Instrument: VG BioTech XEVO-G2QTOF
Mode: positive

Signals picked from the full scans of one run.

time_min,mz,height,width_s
2.76,248.125,3.8e2,1
2.76,328.130,4.4e2,1
2.77,235.140,4.2e2,1
2.77,602.206,9.9e2,1
2.77,196.096,4.9e2,2
2.77,434.167,7.1e2,2
2.78,425.160,6.7e2,1
2.78,158.002,5.4e2,3
2.78,256.124,5.3e2,0
2.78,241.110,6.7e2,1
2.78,121.063,5.2e2,1
2.78,252.146,4.5e2,1
2.78,499.246,4.7e2,1
2.78,242.116,4.6e2,1
2.78,427.138,4.6e2,1
2.79,536.236,7.4e2,1
2.79,323.197,6.7e2,1
2.79,440.169,5.8e2,1
2.79,424.155,6.5e2,4
2.79,213.076,8.0e2,2
2.79,427.149,6.7e2,1
2.79,499.258,6.3e2,2
2.79,242.119,5.5e2,1
2.80,159.092,1.0e3,3
2.80,424.672,3.9e2,2
2.80,425.166,7.3e2,3
2.80,207.102,8.9e2,4
2.81,609.262,4.2e2,2
2.81,144.081,4.0e2,1
2.81,399.107,7.2e2,1
2.81,581.242,4.0e2,1
2.81,121.065,8.8e2,3
2.81,132.079,4.4e2,1
2.81,213.076,4.9e2,1
2.81,631.212,4.9e2,0
2.82,426.170,4.7e2,3
2.82,182.089,4.0e2,1
2.82,247.107,6.1e2,2
2.82,249.626,8.9e2,2
2.82,602.227,3.9e2,1
2.82,566.247,7.1e2,1
2.82,581.221,5.7e2,1
2.82,163.035,4.0e2,1
2.83,399.104,8.8e2,2
2.83,190.074,4.9e2,1
2.83,135.079,4.4e2,2
2.83,192.598,4.6e2,2
2.83,603.220,7.8e2,0
2.83,240.609,7.1e2,4
2.84,425.167,6.8e2,0
2.84,264.126,6.5e2,1
2.84,182.090,6.3e2,1
2.84,309.144,9.4e2,2
2.84,252.143,5.8e2,2
2.84,223.059,4.1e2,2
2.84,602.212,9.9e2,3
2.84,581.240,9.8e2,1
2.84,233.104,7.1e2,3
2.84,279.133,6.0e2,2
2.84,249.623,6.3e2,1
2.84,604.219,4.0e2,1
2.84,127.074,6.0e2,2
2.84,491.186,4.9e2,1
2.84,141.958,4.0e2,2
2.85,603.216,8.9e2,1
2.85,279.170,7.7e2,1
2.85,249.625,7.2e2,1
2.85,128.950,4.0e2,3
2.85,427.147,8.0e2,2
2.86,617.228,7.1e2,3
2.86,385.174,4.3e2,3
2.86,434.163,4.3e2,1
2.86,281.146,4.7e2,1
2.87,461.193,6.9e2,1
2.87,351.155,3.9e2,1
2.87,484.195,4.2e2,1
2.87,602.206,9.8e2,1
2.87,279.166,6.0e2,1
2.88,456.180,7.4e2,2
2.88,240.609,6.0e2,1
2.88,233.103,3.9e2,1
2.88,249.625,5.1e2,1
2.88,440.171,5.0e2,1
2.88,305.097,5.2e2,1
2.89,240.606,5.6e2,0
2.89,709.199,3.8e2,1
2.89,603.207,5.7e2,1
2.89,426.164,4.2e2,4
2.89,178.057,6.8e2,3
2.89,249.621,4.9e2,1
2.89,631.212,4.0e2,1
2.89,240.612,5.2e2,1
2.90,664.333,7.0e2,2
2.90,242.120,5.8e2,2
2.90,146.059,9.9e2,3
2.91,617.232,5.0e2,3
2.91,424.159,4.1e2,1
2.91,437.141,4.0e2,1
2.91,456.185,7.2e2,1
2.91,110.020,4.0e2,4
2.91,441.176,3.9e2,1
2.91,264.127,5.7e2,1
2.92,182.984,4.3e2,1
2.92,264.122,7.6e2,1
2.92,504.210,6.4e2,2
2.93,521.233,4.6e2,1
2.93,441.168,3.8e2,1
2.93,248.130,5.9e2,1
2.93,205.098,4.2e2,1
2.93,627.153,4.3e2,1
2.94,440.168,5.9e2,2
2.94,456.180,5.6e2,2
2.94,490.256,3.8e2,1
2.94,521.242,5.0e2,2
2.94,169.976,4.0e2,3
2.94,461.192,7.9e2,3
2.94,514.197,4.7e2,1
2.95,504.203,4.7e2,1
2.95,424.667,5.0e2,3
2.95,240.612,4.3e2,1
2.95,158.002,6.6e2,13
2.95,147.080,6.5e2,2
2.95,163.039,6.2e2,5
2.95,478.238,3.8e2,0
2.95,189.090,7.5e2,2
2.95,127.075,4.1e2,2
2.95,604.213,6.8e2,1
2.95,307.177,4.6e2,1
2.95,490.172,7.1e2,2
2.96,478.229,4.6e2,2
2.96,235.140,8.3e2,1
2.96,234.131,4.9e2,1
2.96,189.091,6.8e2,1
2.96,424.662,4.9e2,1
2.97,440.167,9.5e2,4
2.97,188.074,4.3e2,1
2.97,633.236,6.3e2,1
2.97,235.144,8.8e2,1
2.97,461.187,6.2e2,2
2.97,130.966,6.2e2,5
2.97,490.179,5.3e2,1
2.97,266.107,4.0e2,1
2.97,602.208,6.5e2,4
2.97,110.019,4.6e2,2
2.97,486.199,4.2e2,4
2.98,484.187,3.8e2,1
2.98,440.669,5.3e2,1
2.99,424.668,4.3e2,2
2.99,503.259,4.0e2,1
2.99,424.159,4.6e2,3
3.00,426.165,6.1e2,1
3.00,602.201,3.8e2,3
3.00,633.229,5.8e2,2
3.00,233.104,4.1e2,3
3.01,426.174,1.2e3,3
3.01,391.183,4.3e2,1
3.02,130.158,5.5e2,3
3.02,128.950,5.4e2,3
3.03,235.074,9.5e2,3
3.03,601.198,7.4e2,2
3.03,181.050,3.9e2,1
3.03,311.083,5.1e2,2
3.03,182.985,4.2e2,2
3.04,343.088,4.2e2,1
3.04,264.139,4.0e2,2
3.04,355.100,1.2e3,1
3.04,153.127,1.0e3,2
3.04,121.065,5.3e2,3
3.04,605.221,4.9e2,1
3.04,192.599,5.4e2,1
3.05,144.080,9.1e2,3
3.05,120.044,5.5e2,2
3.05,601.205,8.3e2,3
3.05,111.020,4.4e2,1
3.05,130.965,3.8e2,1
3.06,385.193,4.1e2,3
3.06,468.218,4.6e2,1
3.06,663.177,7.3e2,1
3.06,468.208,3.9e2,2
3.07,663.187,8.9e2,1
3.07,601.197,3.8e2,1
3.07,165.043,1.1e3,1
3.07,1116.196,6.8e2,4
3.07,561.111,6.5e2,4
3.07,394.059,6.3e2,1
3.07,428.157,5.1e2,3
3.07,557.266,4.4e2,2
3.08,145.028,1.1e3,3
3.08,394.064,7.0e2,2
3.08,322.125,4.0e2,1
3.08,1116.222,6.3e2,2
3.08,265.138,5.1e2,1
3.08,354.092,9.5e2,2
3.08,558.617,5.6e2,1
3.08,551.123,5.4e2,3
3.08,736.158,8.8e2,3
3.08,957.317,5.2e2,2
3.08,493.203,5.5e2,1
3.09,498.199,7.8e2,2
3.09,707.179,4.1e2,1
3.09,763.111,8.5e2,2
3.09,762.110,6.7e2,2
3.09,558.111,6.7e2,3
3.09,1117.210,9.1e2,2
3.09,543.129,4.3e2,1
3.09,270.006,4.8e2,3
3.09,265.156,1.1e3,1
3.09,489.210,4.6e2,2
3.10,179.034,9.0e2,3
3.10,250.630,4.2e2,1
3.10,337.092,1.1e3,3
3.10,604.211,5.0e2,1
3.10,561.611,4.6e2,1
3.10,601.093,4.1e2,1
3.10,762.116,6.1e2,1
3.10,1117.223,6.6e2,1
3.10,601.082,4.5e2,4
3.10,279.169,4.6e2,2
3.10,558.600,4.3e2,1
3.11,426.173,4.4e2,1
3.11,498.197,5.2e2,1
3.11,394.062,5.7e2,1
3.11,413.173,4.2e2,1
3.11,561.104,4.2e2,1
3.11,171.101,9.5e2,3
3.11,295.126,9.1e2,2
3.11,1116.178,5.2e2,1
3.11,454.021,4.0e2,4
3.12,762.106,5.6e2,1
3.12,378.213,6.5e2,3
3.12,153.091,7.7e2,3
3.13,220.151,9.2e2,2
3.13,257.138,7.3e2,4
3.13,202.125,5.6e2,3
3.13,762.117,4.0e2,2
3.13,371.109,6.3e2,3
3.15,317.124,5.4e2,3
3.15,147.043,8.2e2,2
3.15,234.022,6.0e2,3
3.15,425.166,5.1e2,4
3.15,165.055,4.6e2,2
3.15,446.176,4.9e2,2
3.15,631.200,4.3e2,2
3.16,486.186,3.8e2,1
3.16,171.150,4.8e2,0
3.16,128.952,4.0e2,0
3.17,583.247,7.4e2,1
3.17,425.160,4.8e2,1
3.17,615.189,4.4e2,2
3.17,280.142,6.4e2,4
3.17,420.187,4.6e2,2
3.17,466.134,3.9e2,2
3.17,488.212,4.3e2,2
3.18,219.105,5.8e2,1
3.18,605.229,4.0e2,1
3.18,631.200,7.3e2,1
3.18,264.126,4.5e2,4
3.18,249.122,5.6e2,1
3.19,604.220,6.8e2,2
3.19,322.125,1.0e3,1
3.19,599.187,4.4e2,2
3.19,631.176,1.1e3,3
3.19,219.102,8.8e2,2
3.19,583.250,5.7e2,2
3.19,623.271,4.8e2,1
3.19,209.115,4.5e2,1
3.19,426.186,5.1e2,1
3.19,602.203,4.2e2,1
3.20,251.137,1.2e3,3
3.20,583.230,4.9e2,1
3.20,130.966,5.8e2,4
3.20,631.203,5.6e2,2
3.20,622.258,5.1e2,2
3.20,461.192,4.3e2,2
3.20,264.124,6.5e2,2
3.20,353.083,5.1e2,1
3.21,426.172,1.1e3,2
3.21,317.128,8.6e2,2
3.21,322.120,5.0e2,1
3.21,111.019,4.3e2,1
3.21,209.121,4.1e2,1
3.21,425.166,4.8e2,2
3.21,603.227,6.5e2,1
3.21,174.186,4.8e2,1
3.21,280.143,4.0e2,1
3.21,490.171,5.6e2,2
3.22,461.187,4.4e2,2
3.22,111.020,4.2e2,8
3.22,265.151,6.6e2,5
3.22,209.117,5.5e2,3
3.22,472.255,4.9e2,1
3.22,440.166,4.2e2,1
3.22,127.075,4.8e2,4
3.22,631.188,4.5e2,1
3.23,500.242,7.1e2,1
3.23,158.002,6.2e2,9
3.23,609.206,3.9e2,1
3.23,425.161,4.1e2,1
3.23,265.155,3.9e2,1
3.24,249.125,6.1e2,3
3.24,251.140,1.1e3,1
3.24,631.178,4.5e2,2
3.25,427.183,4.6e2,1
3.25,500.235,4.5e2,1
3.25,121.065,4.5e2,1
3.25,110.019,4.0e2,2
3.25,314.139,8.6e2,2
3.25,264.126,6.6e2,2
3.25,500.247,4.2e2,1
3.25,486.196,5.2e2,3
3.25,355.095,4.9e2,2
3.25,251.147,4.2e2,1
3.26,456.071,9.7e2,1
3.26,249.122,6.8e2,1
3.26,457.074,7.7e2,1
3.26,264.124,9.0e2,4
3.26,200.129,4.5e2,1
3.26,421.200,4.0e2,2
3.26,180.102,6.2e2,2
3.26,265.135,4.7e2,3
3.26,307.011,4.5e2,1
3.27,443.116,7.0e2,2
3.27,425.141,5.1e2,2
3.27,127.039,5.9e2,2
3.27,472.233,5.0e2,1
3.27,472.256,4.9e2,1
3.27,223.062,3.8e2,1
3.27,241.071,5.2e2,2
3.27,163.059,6.6e2,2
3.27,427.145,6.2e2,3
3.27,631.194,5.1e2,1
3.28,145.050,6.7e2,2
3.28,500.240,5.3e2,1
3.28,427.172,4.8e2,2
3.28,652.260,4.1e2,1
3.28,259.082,8.6e2,3
3.28,457.079,7.0e2,3
3.28,265.152,5.3e2,2
3.28,449.218,3.8e2,1
3.28,421.189,8.4e2,3
3.28,133.049,5.3e2,2
3.29,263.117,4.0e2,1
3.29,85.028,4.0e2,3
3.29,293.119,7.9e2,1
3.29,97.028,7.3e2,2
3.29,604.220,5.1e2,2
3.29,425.165,4.5e2,1
3.29,500.233,5.8e2,1
3.29,273.180,7.1e2,2
3.30,604.230,5.5e2,1
3.30,456.082,4.2e2,1
3.31,134.059,6.4e2,2
3.31,295.102,5.6e2,1
3.31,423.182,5.4e2,3
3.31,438.153,3.8e2,1
3.31,195.065,4.6e2,3
3.31,456.070,4.2e2,2
3.31,500.237,3.9e2,1
3.32,384.190,8.6e2,1
3.32,177.055,7.7e2,3
3.32,191.108,4.4e2,1
3.32,532.266,4.8e2,1
3.32,265.153,4.5e2,2
3.32,186.955,4.3e2,2
3.32,427.126,5.0e2,1
3.32,427.146,4.4e2,1
3.32,195.069,3.9e2,1
3.33,319.125,4.0e2,1
3.33,603.211,1.1e3,1
3.33,128.951,4.6e2,4
3.33,498.225,7.7e2,4
3.33,248.091,7.5e2,3
3.33,167.104,4.0e2,1
3.34,251.138,1.1e3,7
3.34,427.136,1.0e3,3
3.34,604.221,4.1e2,1
3.34,182.985,4.0e2,1
3.34,355.103,3.9e2,2
3.34,249.122,5.9e2,3
3.35,407.141,4.8e2,1
3.35,167.108,4.1e2,2
3.35,499.215,3.9e2,1
3.35,442.095,4.0e2,1
3.36,250.130,4.6e2,1
3.36,291.178,4.0e2,1
3.36,601.204,4.3e2,2
3.36,197.117,8.8e2,1
3.36,158.002,7.0e2,5
3.36,177.053,4.1e2,2
3.36,248.088,7.4e2,1
3.36,407.135,6.1e2,2
3.36,427.132,7.5e2,2
3.37,191.106,8.1e2,4
3.37,169.050,3.9e2,1
3.37,469.215,6.5e2,1
3.37,532.269,4.1e2,1
3.37,228.130,4.0e2,1
3.37,498.219,6.1e2,1
3.37,384.194,5.2e2,1
3.37,179.105,4.8e2,2
